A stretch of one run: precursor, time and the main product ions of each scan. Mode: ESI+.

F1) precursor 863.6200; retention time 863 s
157.100 20
206.136 20
359.207 22
445.273 18
521.220 20
613.461 19
620.370 26
622.438 22
628.480 33
631.540 18
720.457 20
778.567 22
799.618 32
805.595 19
847.185 18
863.628 999

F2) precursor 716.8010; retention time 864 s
133.091 68
210.118 52
233.175 52
260.160 71
265.103 54
273.111 49
346.278 76
374.235 161
467.321 68
522.370 57
604.735 65
611.831 60
619.390 68
646.452 52
651.459 49
658.399 76
659.454 52
687.781 117
693.427 74
716.805 999

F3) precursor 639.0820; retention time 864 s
188.005 333
239.116 261
292.166 362
411.237 362
511.277 261
602.680 290
606.674 999

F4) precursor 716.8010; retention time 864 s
107.974 102
127.074 85
219.128 68
265.047 160
327.261 75
334.186 82
357.062 99
403.173 92
435.276 65
508.582 78
513.397 95
550.351 61
634.931 89
634.975 95
654.461 65
671.497 61
703.395 85
716.797 999

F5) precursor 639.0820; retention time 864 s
113.141 68
121.099 47
269.043 27
331.295 23
384.295 26
433.275 39
531.092 29
553.676 27
554.969 26
582.466 23
597.238 47
634.326 42
639.087 999

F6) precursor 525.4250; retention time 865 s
89.060 999
131.066 409
133.083 431
133.093 409
135.114 636
297.057 636
297.229 454
327.192 545
371.224 568
469.093 613

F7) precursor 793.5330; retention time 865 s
128.103 50
138.095 47
238.176 107
283.264 75
313.220 65
366.233 50
373.207 55
435.238 47
491.341 55
527.788 87
537.452 75
551.472 140
555.461 50
568.834 105
622.405 50
635.432 60
637.389 107
661.511 55
686.491 55
710.947 55
737.402 50
793.540 999

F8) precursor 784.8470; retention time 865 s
74.096 529
107.964 558
115.073 705
117.092 705
124.089 558
215.143 587
239.130 617
263.174 529
366.807 558
394.157 852
413.277 529
484.369 970
519.287 705
533.409 764
555.393 882
607.709 529
658.230 558
703.514 793
722.535 558
776.305 999

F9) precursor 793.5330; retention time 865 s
83.091 146
138.096 56
195.806 84
238.175 53
326.096 53
379.211 62
447.335 59
461.269 53
468.796 53
537.443 56
540.904 51
543.404 62
563.355 51
569.476 76
591.389 90
613.382 68
671.601 56
701.414 73
708.479 51
766.264 51
771.517 82
793.540 999

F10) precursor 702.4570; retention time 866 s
88.992 44
115.078 71
133.082 42
173.113 50
209.083 63
264.203 46
353.059 58
359.126 38
391.282 44
403.694 44
445.279 56
503.325 44
505.330 38
527.398 54
618.202 38
702.466 999

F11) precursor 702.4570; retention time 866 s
133.092 699
157.107 999
183.000 899
225.155 866
290.213 799
297.185 732
411.285 999
529.370 766
563.397 600
563.515 899
608.777 966
617.481 699
619.425 633
619.902 600
642.629 633
660.129 799
677.455 766
685.244 799
694.528 633

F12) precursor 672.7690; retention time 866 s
133.086 771
153.161 542
171.139 713
192.047 514
308.149 999
328.287 542
411.440 514
413.194 999
420.714 628
427.316 514
441.850 628
459.303 657
505.074 828
509.348 514
535.956 628
551.560 713
591.923 571
609.389 571
631.436 970
639.080 571

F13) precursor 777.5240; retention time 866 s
210.146 76
211.827 52
283.263 61
360.255 38
361.227 90
415.276 57
426.329 40
429.273 95
449.265 35
476.298 43
511.500 35
519.372 47
522.430 80
540.435 160
551.505 45
564.403 61
612.421 62
669.413 36
693.466 42
693.503 80
738.505 54
777.529 999

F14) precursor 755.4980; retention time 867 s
197.228 27
227.807 33
308.260 27
319.215 31
395.336 25
404.233 29
546.349 25
614.976 43
629.526 23
713.422 23
714.942 23
737.341 44
755.505 999

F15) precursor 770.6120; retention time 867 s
100.114 999
175.132 136
233.157 151
235.102 136
263.143 136
393.275 167
398.316 242
427.361 333
487.044 144
495.443 151
581.864 348
587.426 227
673.779 136
707.479 151
711.619 189
727.266 280
766.735 250
770.609 159

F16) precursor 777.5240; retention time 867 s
107.971 24
115.075 19
117.096 35
210.151 59
279.195 23
446.239 23
509.036 20
522.415 57
522.442 27
551.502 327
563.980 31
589.402 24
612.392 24
633.532 34
647.425 20
648.225 19
693.481 62
702.027 21
732.555 23
741.538 24
763.109 22
777.535 999

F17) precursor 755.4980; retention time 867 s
113.109 78
139.038 78
261.040 94
305.865 94
429.996 109
512.352 78
537.353 90
539.134 152
565.536 109
672.476 70
700.986 74
710.534 82
738.545 86
751.549 70
755.497 999

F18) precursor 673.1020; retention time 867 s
69.070 385
133.088 350
134.056 473
253.170 666
301.173 315
326.307 999
378.368 315
389.257 333
523.484 368
546.964 315
550.554 578

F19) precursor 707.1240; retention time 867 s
57.951 395
117.095 290
133.086 209
192.020 209
342.184 221
413.323 279
447.306 709
461.358 279
551.307 244
551.332 465
607.379 751
607.411 651
616.411 488
624.946 221
626.953 244
655.645 221
661.421 407
663.437 232
663.469 999
678.398 221

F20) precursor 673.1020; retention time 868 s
89.063 648
266.177 486
280.274 648
314.246 540
335.226 513
404.243 756
459.275 486
594.954 513
603.395 999
625.384 540
633.558 540
668.762 594
669.033 648

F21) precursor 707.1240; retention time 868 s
158.979 85
227.209 35
407.168 37
432.515 35
452.440 63
474.944 52
551.356 37
572.378 52
576.134 37
607.389 181
612.414 57
616.429 35
626.632 76
634.448 57
649.495 39
661.315 35
663.315 33
663.434 33
664.436 33
673.762 39
707.133 999

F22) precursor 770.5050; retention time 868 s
100.111 127
100.117 273
327.239 132
511.864 94
523.791 85
567.988 99
649.407 85
649.428 221
671.013 85
702.513 287
711.653 108
742.603 122
750.316 85
770.501 999

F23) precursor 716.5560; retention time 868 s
146.103 348
195.059 155
221.140 215
235.202 148
250.144 170
327.240 276
327.264 148
374.252 259
430.180 178
432.170 215
441.860 311
445.376 178
486.897 148
491.361 200
527.405 999
528.404 192
607.895 244
616.557 207
644.532 525
645.438 155
681.586 163
698.459 296

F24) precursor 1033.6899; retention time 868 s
146.119 52
435.824 50
669.993 39
672.460 43
692.460 54
772.317 41
903.332 56
908.910 48
993.013 43
997.678 39
1033.682 999

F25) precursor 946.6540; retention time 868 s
161.115 749
454.471 916
667.528 874
777.774 999
785.536 791
824.922 749
858.544 957
862.864 749
889.691 791
901.648 874
902.901 832

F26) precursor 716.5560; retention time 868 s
127.067 270
234.160 235
305.158 306
327.245 658
341.332 282
368.231 223
419.217 329
477.273 741
486.964 212
503.313 341
527.394 212
528.415 212
560.706 399
621.412 223
637.987 212
677.492 399
689.354 212
689.434 235
694.275 223
716.563 999

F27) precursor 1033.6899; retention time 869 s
104.101 82
285.038 150
355.290 82
599.392 228
647.490 114
726.503 82
766.829 109
774.431 109
852.936 109
875.588 82
929.945 91
960.735 91
997.719 164
1024.793 82
1033.692 999

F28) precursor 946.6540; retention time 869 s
449.308 173
466.267 87
520.433 79
567.357 68
603.167 72
659.237 109
716.478 124
859.990 102
900.398 72
903.613 68
917.628 68
946.646 999

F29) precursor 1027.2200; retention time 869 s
179.060 475
357.221 450
479.663 475
523.102 724
807.286 574
983.010 524
985.707 999
998.919 949
1009.802 450

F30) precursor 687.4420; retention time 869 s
131.074 196
175.121 474
201.148 185
207.030 196
253.086 999
313.278 206
317.151 196
327.258 793
341.100 237
359.365 216
430.105 206
452.872 185
503.309 371
518.107 196
527.405 268
583.115 185
585.264 185
603.503 216
617.471 216
647.519 433
661.416 227
669.964 443

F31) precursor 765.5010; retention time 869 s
257.247 80
384.936 96
395.261 108
513.391 88
550.167 84
566.973 100
593.410 120
598.354 84
622.912 76
639.010 72
647.280 80
680.375 92
724.945 72
725.501 184
729.507 80
765.501 999

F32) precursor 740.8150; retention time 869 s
71.086 225
133.091 268
142.125 203
165.116 214
205.051 557
270.224 214
435.031 214
511.356 246
525.004 514
530.717 311
539.034 214
553.184 214
588.184 214
637.695 225
639.360 225
672.413 214
698.495 257
700.916 535
706.470 236
723.481 214
733.508 225
740.808 999

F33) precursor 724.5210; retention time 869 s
95.090 381
97.101 327
139.152 436
144.080 999
173.150 327
238.985 327
402.253 345
438.266 363
482.426 599
505.303 436
531.362 890
613.572 399
616.509 835
624.934 399
667.383 672
670.963 399
685.427 327
689.454 327
708.196 363

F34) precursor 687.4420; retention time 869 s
75.049 79
221.155 61
247.207 113
327.270 195
329.314 73
356.081 125
429.258 61
486.273 73
488.786 79
518.974 64
527.390 67
527.412 61
541.393 61
605.970 76
619.434 61
622.428 107
646.489 101
647.252 64
651.503 64
651.546 61
661.352 61
687.447 999

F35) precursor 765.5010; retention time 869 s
186.118 278
201.172 333
255.234 264
303.135 278
434.168 389
459.768 278
465.362 999
588.395 264
652.509 291
661.943 291
671.348 333
679.468 291
698.417 333
702.588 680

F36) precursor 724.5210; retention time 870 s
186.124 500
376.203 374
394.260 999
692.233 479
702.470 500
703.451 437
722.840 437

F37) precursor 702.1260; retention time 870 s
89.061 46
106.073 43
117.087 31
299.713 49
305.114 35
355.282 30
403.252 40
431.095 43
445.336 33
472.263 36
503.301 49
506.322 31
513.503 33
587.014 30
627.594 69
627.611 30
638.390 43
643.370 33
646.427 33
667.564 89
688.926 38
702.133 999

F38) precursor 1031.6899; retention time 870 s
529.025 87
539.362 94
572.416 72
595.365 65
639.418 76
728.584 148
775.165 94
798.636 65
908.162 72
921.622 76
941.725 90
959.721 65
980.577 65
990.639 90
995.665 65
997.663 65
998.697 65
1031.695 999

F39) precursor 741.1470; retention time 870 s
186.121 48
193.139 120
251.184 40
337.263 66
420.034 50
477.786 62
541.409 72
672.526 36
714.440 60
732.411 64
741.156 999

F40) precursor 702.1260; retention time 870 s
101.102 36
115.073 45
133.089 42
177.108 28
185.128 28
249.172 34
301.200 50
401.294 34
422.219 33
425.332 31
428.397 30
459.281 28
484.370 30
504.315 28
507.056 41
605.432 28
663.000 30
666.667 30
693.563 30
702.134 999

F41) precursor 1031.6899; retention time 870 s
368.822 173
637.932 399
787.663 124
851.578 173
940.657 313
987.924 103
997.685 130
1031.704 999

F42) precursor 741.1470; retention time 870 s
93.070 558
186.128 587
228.105 587
231.148 529
272.202 793
331.898 617
407.235 587
425.319 911
467.370 705
513.084 558
547.051 587
567.328 705
569.392 529
571.373 587
599.367 970
673.536 911
699.589 558
701.466 587
714.401 617
714.438 999
717.462 647
738.494 587

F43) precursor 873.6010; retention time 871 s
231.163 6
377.966 10
542.195 6
550.296 7
559.377 6
643.757 7
713.695 12
722.901 7
792.938 7
793.931 17
845.605 5
846.633 9
856.118 6
858.115 7
873.599 999

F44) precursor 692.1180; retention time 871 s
115.113 27
162.067 12
231.197 59
283.257 29
291.077 20
313.189 23
348.113 12
363.145 21
395.295 23
408.004 20
413.178 20
522.047 25
554.002 27
575.180 14
578.383 13
593.008 30
657.549 19
664.371 13
664.433 40
676.010 21
692.128 999

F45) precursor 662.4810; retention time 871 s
140.030 999
253.068 192
271.067 192
342.266 777
351.214 313
361.074 212
407.232 182
448.446 232
495.267 252
523.473 182
523.507 333
524.487 454
545.448 928
545.471 656
546.446 212
581.967 252
607.378 202
623.025 212

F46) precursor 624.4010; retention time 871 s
247.052 767
291.155 465
418.906 511
429.279 790
447.251 743
463.309 418
466.919 627
493.324 999
530.513 860
541.339 534
569.316 441
593.411 557

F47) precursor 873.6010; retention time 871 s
117.089 6
166.100 8
259.236 6
521.744 7
548.591 6
578.343 9
667.620 8
688.586 7
689.524 6
692.789 7
693.466 7
716.564 6
758.965 10
769.999 7
770.522 8
778.059 10
810.572 7
847.626 8
852.313 6
867.080 7
871.493 7
873.599 999

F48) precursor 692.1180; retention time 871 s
137.135 21
173.154 17
193.197 20
231.204 16
389.265 21
456.199 32
523.475 25
558.000 14
609.500 14
612.440 16
621.400 14
673.463 16
674.643 14
679.094 16
692.124 999

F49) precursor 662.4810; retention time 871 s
89.060 163
89.914 148
140.032 181
140.039 233
155.107 140
314.974 389
420.281 202
439.384 171
442.296 257
523.480 545
524.463 156
525.396 179
537.932 148
545.438 332
545.460 999
546.460 156
551.328 156
564.620 257
608.448 241
624.515 140
649.958 163

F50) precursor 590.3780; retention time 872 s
97.043 967
133.089 843
195.094 687
259.077 562
309.205 624
343.139 655
363.285 718
437.135 999
466.132 624
549.461 781

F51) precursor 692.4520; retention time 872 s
117.091 11
175.138 18
195.989 10
283.923 18
461.306 15
647.526 17
650.954 10
657.474 17
673.757 15
674.782 13
680.065 13
687.643 12
692.461 999

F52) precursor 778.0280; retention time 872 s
83.086 23
107.091 26
175.130 22
210.147 60
253.163 71
357.033 22
369.364 25
447.263 26
455.076 38
481.391 29
549.836 28
556.863 24
607.885 30
614.401 24
618.666 41
669.422 23
674.655 35
679.626 25
702.819 117
753.514 48
755.823 59
778.031 999

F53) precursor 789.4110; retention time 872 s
257.709 555
400.270 805
509.338 583
533.365 500
591.352 555
636.363 527
649.397 610
651.783 721
670.660 999
735.429 527
736.998 583
742.080 527
743.949 610
744.199 527
753.676 666

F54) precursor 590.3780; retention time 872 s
170.089 194
437.204 213
442.223 184
451.990 175
466.482 184
507.124 834
517.292 242
529.272 194
550.300 194
579.336 175
580.031 999

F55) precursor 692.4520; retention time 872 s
117.092 22
178.106 22
201.123 24
264.280 44
281.247 22
299.164 35
309.139 31
309.293 23
348.194 44
362.132 23
427.311 22
462.931 40
479.164 40
491.304 26
503.525 32
537.323 24
584.862 23
634.513 31
642.945 23
673.792 24
679.387 24
692.452 999

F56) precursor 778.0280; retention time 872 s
205.782 33
375.204 33
375.714 33
391.456 63
415.967 44
433.094 34
445.141 49
461.347 36
477.361 38
498.302 36
498.486 40
515.322 33
534.163 44
549.581 60
592.594 36
607.898 44
672.775 44
688.470 42
690.943 38
696.973 54
755.506 40
778.037 999

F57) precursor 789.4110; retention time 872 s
192.113 370
228.130 333
293.082 574
311.304 925
393.282 333
519.362 537
547.416 352
570.508 352
660.488 500
677.419 388
703.936 666
744.566 333
747.065 648
760.174 500
774.862 999
776.042 388

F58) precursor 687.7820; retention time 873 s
117.082 447
126.137 364
133.078 270
133.087 270
137.106 258
157.116 235
177.055 247
271.835 223
282.059 317
343.026 235
369.252 212
429.083 270
434.296 999
463.188 212
490.978 341
547.407 517
597.294 212
604.956 282
647.532 306
674.508 235

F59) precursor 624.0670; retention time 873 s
116.102 375
229.053 999
283.118 541
300.905 937
422.298 687
523.265 479
548.797 375

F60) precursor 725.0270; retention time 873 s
59.048 33
147.101 46
390.245 33
445.267 33
447.299 46
466.177 35
493.302 40
494.231 46
503.360 33
506.366 33
525.352 49
531.310 44
593.518 38
667.530 33
685.439 121
685.468 40
703.947 57
708.644 37
712.905 47
725.037 999

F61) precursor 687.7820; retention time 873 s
123.075 43
133.083 43
296.117 79
309.189 48
341.004 52
391.345 43
425.092 95
425.323 107
427.095 64
432.091 50
447.286 50
456.263 43
488.198 69
490.992 48
513.911 48
523.476 69
603.550 107
607.373 60
643.445 43
653.667 50
663.452 50
687.788 999

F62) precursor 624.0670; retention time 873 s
268.184 52
284.225 52
355.101 60
389.362 52
539.342 66
563.865 77
564.266 66
580.280 58
624.076 999

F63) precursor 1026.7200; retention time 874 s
415.276 454
449.272 999
543.363 454
584.719 500
638.367 431
735.473 477
991.653 636
1015.647 477

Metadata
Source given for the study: cover crops
Preparation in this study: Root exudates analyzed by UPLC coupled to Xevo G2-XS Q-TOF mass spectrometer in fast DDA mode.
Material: root exudate
Title: CoverCrop RootExudates LCMS/MS DDA
Repository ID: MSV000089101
